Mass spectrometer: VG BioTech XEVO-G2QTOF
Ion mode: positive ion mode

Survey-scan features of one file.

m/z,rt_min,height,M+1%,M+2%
282.911,9.50,1.1e2,-,-
131.533,9.51,1.8e2,-,-
149.932,9.51,1.3e2,-,-
158.959,9.52,2.2e2,-,-
141.983,9.52,2.1e2,-,-
171.148,9.52,1.2e2,-,-
255.230,9.52,3.0e2,-,-
111.524,9.52,2.0e2,-,-
186.982,9.53,3.0e2,-,-
158.963,9.53,2.2e2,-,-
89.507,9.53,2.2e2,-,-
90.511,9.53,1.4e2,-,-
160.094,9.53,1.2e2,-,-
156.991,9.53,2.1e2,-,-
131.530,9.53,1.4e2,-,-
101.071,9.54,1.2e2,-,-
94.044,9.54,1.2e2,-,-
139.985,9.55,3.7e2,-,-
195.994,9.55,2.4e2,-,-
251.134,9.55,1.7e2,-,-
154.990,9.55,1.7e2,-,-
188.958,9.56,1.7e2,-,-
187.129,9.56,1.1e2,-,-
140.996,9.56,2.6e2,-,-
335.201,9.56,2.0e2,-,-
187.984,9.57,1.3e2,-,-
91.505,9.57,1.8e2,-,-
182.985,9.58,1.7e2,-,-
148.060,9.58,1.4e2,-,-
224.165,9.58,2.1e2,-,-
153.129,9.58,1.4e2,-,-
255.224,9.58,1.4e2,-,-
151.037,9.59,1.5e2,-,-
160.981,9.59,1.1e2,-,-
354.407,9.59,3.4e2,-,-
163.039,9.62,2.0e2,-,-
176.092,9.62,1.3e2,-,-
223.994,9.62,1.1e2,-,-
130.051,9.62,1.8e2,-,-
132.530,9.62,1.2e2,-,-
142.123,9.62,1.1e2,-,-
182.961,9.63,1.9e2,-,-
178.990,9.63,1.0e2,-,-
180.009,9.63,1.4e2,-,-
89.508,9.63,1.1e2,-,-
112.519,9.63,2.8e2,-,-
195.996,9.63,1.6e2,-,-
284.908,9.63,1.3e2,-,-
171.149,9.63,1.1e2,-,-
113.017,9.64,2.7e2,-,-
141.982,9.64,1.8e2,-,-
255.232,9.64,2.4e2,-,-
182.982,9.64,2.4e2,-,-
284.912,9.64,1.2e2,-,-
165.986,9.64,1.2e2,-,-
174.956,9.64,1.1e2,-,-
186.978,9.65,3.3e2,-,-
158.963,9.65,1.7e2,-,-
255.235,9.65,3.0e2,-,-
251.138,9.65,1.7e2,-,-
156.988,9.66,1.9e2,-,-
147.933,9.67,1.2e2,-,-
91.503,9.67,2.7e2,-,-
354.416,9.67,1.6e2,-,-
186.982,9.67,2.7e2,-,-
354.402,9.68,1.7e2,-,-
190.959,9.68,1.6e2,-,-
154.990,9.68,1.5e2,-,-
110.520,9.68,1.4e2,-,-
109.520,9.68,1.3e2,-,-
143.956,9.68,1.1e2,-,-
141.984,9.68,2.6e2,-,-
224.164,9.69,3.0e2,-,-
297.243,9.69,1.7e2,-,-
195.994,9.69,1.3e2,-,-
160.093,9.69,1.1e2,-,-
255.228,9.70,1.6e2,-,-
165.983,9.70,1.4e2,-,-
169.978,9.70,1.2e2,-,-
163.035,9.70,1.3e2,-,-
89.508,9.70,1.3e2,-,-
99.080,9.70,1.3e2,-,-
178.992,9.71,1.0e2,-,-
90.501,9.71,2.2e2,-,-
156.992,9.71,1.4e2,-,-
140.991,9.71,1.2e2,-,-
163.040,9.71,1.1e2,-,-
131.532,9.72,2.0e2,-,-
354.414,9.72,1.1e2,-,-
149.930,9.72,1.3e2,-,-
153.131,9.72,1.2e2,-,-
223.986,9.72,3.0e2,-,-
112.518,9.72,2.3e2,-,-
139.982,9.72,1.9e2,-,-
188.958,9.72,1.7e2,-,-
255.234,9.73,2.7e2,-,-
163.043,9.74,1.2e2,-,-
130.049,9.74,1.6e2,-,-
281.248,9.74,2.5e2,-,-
182.986,9.75,1.9e2,-,-
283.264,9.75,1.5e2,-,-
224.164,9.76,2.8e2,-,-
454.299,9.76,2.3e2,-,-
154.990,9.76,1.5e2,-,-
156.990,9.79,1.7e2,-,-
130.053,9.79,1.2e2,-,-
99.513,9.79,1.1e2,-,-
195.992,9.79,1.6e2,-,-
171.150,9.79,1.5e2,-,-
190.958,9.80,1.6e2,-,-
182.989,9.80,1.3e2,-,-
255.225,9.80,2.2e2,-,-
141.957,9.80,1.7e2,-,-
186.981,9.81,3.3e2,-,-
131.532,9.81,1.9e2,-,-
140.996,9.81,2.0e2,-,-
497.340,9.82,2.6e2,-,-
279.229,9.82,2.0e2,-,-
163.039,9.82,3.0e2,-,-
255.231,9.82,2.7e2,-,-
165.982,9.82,1.4e2,-,-
354.409,9.82,1.2e2,-,-
182.986,9.83,2.2e2,-,-
158.960,9.83,1.6e2,-,-
112.518,9.83,3.0e2,-,-
182.960,9.83,1.4e2,-,-
156.992,9.84,1.5e2,-,-
147.930,9.84,1.4e2,-,-
149.931,9.84,1.4e2,-,-
176.092,9.85,1.9e2,-,-
255.222,9.85,1.2e2,-,-
113.016,9.86,3.0e2,-,-
151.036,9.86,1.3e2,-,-
91.505,9.86,1.8e2,-,-
297.238,9.86,1.6e2,-,-
109.520,9.86,1.5e2,-,-
223.983,9.87,1.6e2,-,-
190.957,9.87,1.3e2,-,-
284.916,9.88,1.5e2,-,-
101.070,9.88,1.5e2,-,-
156.991,9.88,1.6e2,-,-
223.987,9.89,2.4e2,-,-
283.260,9.89,1.7e2,-,-
223.994,9.89,1.5e2,-,-
126.971,9.90,1.3e2,-,-
149.926,9.90,1.1e2,-,-
112.518,9.90,2.2e2,-,-
139.981,9.91,2.5e2,-,-
141.980,9.91,1.4e2,-,-
165.979,9.91,1.2e2,-,-
281.248,9.91,2.2e2,-,-
251.142,9.92,1.5e2,-,-
186.980,9.92,3.4e2,-,-
113.015,9.92,3.4e2,-,-
94.046,9.92,1.1e2,-,-
188.953,9.92,1.4e2,-,-
89.507,9.93,2.6e2,-,-
110.521,9.93,1.3e2,-,-
158.956,9.93,1.2e2,-,-
182.962,9.93,2.6e2,-,-
131.532,9.93,1.9e2,-,-
158.961,9.93,1.4e2,-,-
149.932,9.93,1.0e2,-,-
163.035,9.94,2.1e2,-,-
165.978,9.94,1.2e2,-,-
381.083,9.94,1.1e2,-,-
279.235,9.94,2.1e2,-,-
140.997,9.94,1.5e2,-,-
130.047,9.94,1.3e2,-,-
142.124,9.94,1.2e2,-,-
256.918,9.96,1.3e2,-,-
188.955,9.97,1.6e2,-,-
158.963,9.97,1.5e2,-,-
91.503,9.97,2.9e2,-,-
178.990,9.97,1.1e2,-,-
148.063,9.98,1.4e2,-,-
154.987,9.98,1.3e2,-,-
113.017,9.98,2.7e2,-,-
188.961,9.98,1.5e2,-,-
224.157,9.98,1.5e2,-,-
255.232,9.99,3.0e2,-,-
281.239,9.99,1.3e2,-,-
141.984,10.00,3.3e2,-,-
182.987,10.00,2.6e2,-,-
147.930,10.00,1.3e2,-,-
223.987,10.00,2.5e2,-,-
125.964,10.00,1.1e2,-,-
89.504,10.00,1.9e2,-,-
186.977,10.01,2.3e2,-,-
130.050,10.01,1.2e2,-,-
99.512,10.01,1.1e2,-,-
112.519,10.01,3.5e2,-,-
251.138,10.01,2.7e2,-,-
224.164,10.01,2.6e2,-,-
156.994,10.01,1.4e2,-,-
174.956,10.02,1.1e2,-,-
283.261,10.02,2.5e2,-,-
101.071,10.02,1.6e2,-,-
279.228,10.03,1.9e2,-,-
140.995,10.03,2.4e2,-,-
165.980,10.03,2.1e2,-,-
186.980,10.04,3.2e2,-,-
143.956,10.04,1.6e2,-,-
171.146,10.04,1.5e2,-,-
153.128,10.04,1.2e2,-,-
163.039,10.04,3.0e2,-,-
279.158,10.04,2.7e2,-,-
188.958,10.04,2.0e2,-,-
160.097,10.04,1.1e2,-,-
182.985,10.05,2.5e2,-,-
255.228,10.05,1.7e2,-,-
299.255,10.05,1.4e2,-,-
449.111,10.05,1.2e2,-,-
148.061,10.05,1.1e2,-,-
130.047,10.05,1.6e2,-,-
142.122,10.05,1.3e2,-,-
165.984,10.06,1.1e2,-,-
251.141,10.06,1.1e2,-,-
301.148,10.06,1.1e2,-,-
131.530,10.07,1.7e2,-,-
256.917,10.07,1.3e2,-,-
109.520,10.07,1.2e2,-,-
205.086,10.08,2.1e2,-,-
317.116,10.08,1.4e2,-,-
279.156,10.08,3.0e2,-,-
251.138,10.09,1.7e2,-,-
279.161,10.10,2.6e2,-,-
153.958,10.10,1.2e2,-,-
156.990,10.10,1.9e2,-,-
185.991,10.10,1.0e2,-,-
224.162,10.11,2.7e2,-,-
255.234,10.11,1.8e2,-,-
158.962,10.11,1.7e2,-,-
223.987,10.11,2.7e2,-,-
102.033,10.13,2.1e2,-,-
89.506,10.13,1.8e2,-,-
281.249,10.13,1.7e2,24,-
284.264,10.13,1.6e2,-,-
94.045,10.13,1.6e2,-,-
110.519,10.13,1.4e2,-,-
142.986,10.13,1.1e2,-,-
148.059,10.14,1.6e2,-,-
284.911,10.14,2.1e2,-,-
251.141,10.14,1.8e2,-,-
196.000,10.14,1.1e2,-,-
160.097,10.15,1.7e2,-,-
178.993,10.15,1.2e2,-,-
147.930,10.15,1.7e2,-,-
91.504,10.16,2.3e2,-,-
154.989,10.16,1.6e2,-,-
223.992,10.16,2.8e2,-,-
190.957,10.16,1.8e2,-,-
267.268,10.16,1.1e2,-,-
140.995,10.17,2.4e2,-,-
282.907,10.17,1.8e2,-,-
130.046,10.17,1.7e2,-,-
142.122,10.17,1.4e2,-,-
176.093,10.17,1.2e2,-,-
182.960,10.18,1.9e2,-,-
101.070,10.18,1.2e2,-,-
182.983,10.18,2.0e2,-,-
109.520,10.18,1.9e2,-,-
195.996,10.18,1.7e2,-,-
163.038,10.19,2.1e2,-,-
188.958,10.19,1.7e2,-,-
149.023,10.19,1.8e2,-,-
255.231,10.19,1.6e2,-,-
139.983,10.19,1.5e2,-,-
256.915,10.19,1.3e2,-,-
167.997,10.21,1.4e2,-,-
142.126,10.21,1.2e2,-,-
281.255,10.21,1.1e2,-,-
255.235,10.21,1.1e2,-,-
141.958,10.22,1.2e2,-,-
224.156,10.22,1.2e2,-,-
94.045,10.22,2.2e2,-,-
131.536,10.22,1.3e2,-,-
281.247,10.22,1.2e2,-,-
89.508,10.22,1.1e2,-,-
279.227,10.23,1.6e2,-,-
99.512,10.23,1.1e2,-,-
182.985,10.23,2.5e2,-,-
149.929,10.23,1.4e2,-,-
112.518,10.24,2.6e2,-,-
126.973,10.24,1.1e2,-,-
90.511,10.24,1.2e2,-,-
158.960,10.25,2.3e2,-,-
178.990,10.25,1.6e2,-,-
94.046,10.25,1.6e2,-,-
682.404,10.25,1.3e2,-,-
130.048,10.25,2.2e2,-,-
341.196,10.25,1.8e2,-,-
160.095,10.25,1.1e2,-,-
195.997,10.25,1.4e2,-,-
297.245,10.25,1.1e2,-,-
224.167,10.26,2.8e2,-,-
131.533,10.26,2.7e2,-,-
91.502,10.26,1.8e2,-,-
255.231,10.26,1.7e2,-,-
141.960,10.26,1.2e2,-,-
223.986,10.27,2.9e2,-,-
182.962,10.27,1.8e2,-,-
176.091,10.27,1.2e2,-,-
186.988,10.27,1.3e2,-,-
151.033,10.27,1.3e2,-,-
190.957,10.27,1.6e2,-,-
178.986,10.27,1.3e2,-,-
180.004,10.27,1.1e2,-,-
171.153,10.28,1.6e2,-,-
149.932,10.28,1.2e2,-,-
251.139,10.28,1.6e2,-,-
279.237,10.28,1.6e2,-,-
158.964,10.28,1.6e2,-,-
109.522,10.28,1.5e2,-,-
195.994,10.31,2.2e2,-,-
186.979,10.31,2.1e2,-,-
130.047,10.31,2.1e2,-,-
102.031,10.31,1.2e2,-,-
224.164,10.31,3.2e2,20,-
158.114,10.31,1.2e2,-,-
143.958,10.32,1.4e2,-,-
449.103,10.32,1.3e2,-,-
165.983,10.32,1.0e2,-,-
182.983,10.32,1.4e2,-,-
281.246,10.32,1.3e2,-,-
267.271,10.32,1.1e2,-,-
223.982,10.33,1.3e2,-,-
163.039,10.33,2.6e2,-,-
89.505,10.33,2.0e2,-,-
160.981,10.33,1.3e2,-,-
140.996,10.34,2.2e2,-,-
112.519,10.34,3.6e2,-,-
182.963,10.34,2.2e2,-,-
284.267,10.34,1.7e2,-,-
267.267,10.34,1.3e2,-,-
279.226,10.34,1.2e2,-,-
142.122,10.35,3.0e2,-,-
188.957,10.35,1.4e2,-,-
114.015,10.35,1.2e2,-,-
130.044,10.35,1.6e2,-,-
113.016,10.36,2.7e2,-,-
149.929,10.36,1.1e2,-,-
142.991,10.36,1.1e2,-,-
182.981,10.37,1.6e2,-,-
163.037,10.38,2.5e2,-,-
156.988,10.38,2.0e2,-,-
141.958,10.38,1.2e2,-,-
148.059,10.38,1.9e2,-,-
160.095,10.38,1.2e2,-,-
94.044,10.39,1.2e2,-,-
147.933,10.39,1.2e2,-,-
186.980,10.40,3.6e2,-,-
224.157,10.40,1.9e2,-,-
140.991,10.40,1.5e2,-,-
109.023,10.40,1.1e2,-,-
449.106,10.40,1.1e2,-,-
186.977,10.40,1.7e2,-,-
267.272,10.40,1.4e2,-,-
178.990,10.40,1.2e2,-,-
224.162,10.41,3.4e2,-,-
223.990,10.41,3.2e2,-,-
130.051,10.41,2.2e2,-,-
158.960,10.41,1.3e2,-,-
109.520,10.41,1.2e2,-,-
251.140,10.41,2.0e2,-,-
174.957,10.41,1.2e2,-,-
141.982,10.41,2.7e2,-,-
158.963,10.41,1.5e2,-,-
182.985,10.42,2.7e2,-,-
110.521,10.42,1.2e2,-,-
176.086,10.43,1.2e2,-,-
156.988,10.43,1.7e2,-,-
85.076,10.43,1.1e2,-,-
182.981,10.44,2.0e2,-,-
281.254,10.44,1.9e2,-,-
149.025,10.44,1.6e2,-,-
154.989,10.44,2.1e2,-,-
190.957,10.44,2.0e2,-,-
255.226,10.44,1.4e2,-,-
188.959,10.44,1.3e2,-,-
328.320,10.44,1.1e2,-,-
284.912,10.45,1.6e2,-,-
158.960,10.45,1.4e2,-,-
255.207,10.45,2.6e2,-,-
173.129,10.45,2.2e2,-,-
173.134,10.45,1.8e2,-,-
91.009,10.45,1.2e2,-,-
91.502,10.46,2.5e2,-,-
182.960,10.48,2.9e2,-,-
113.017,10.48,2.8e2,-,-
255.232,10.48,2.4e2,-,-
182.987,10.48,2.3e2,-,-
98.511,10.48,1.5e2,-,-
99.513,10.48,1.2e2,-,-
171.153,10.48,1.0e2,-,-
91.504,10.49,1.8e2,-,-
301.212,10.49,1.5e2,-,-
114.016,10.49,1.1e2,-,-
131.533,10.49,2.6e2,-,-
163.042,10.49,2.5e2,-,-
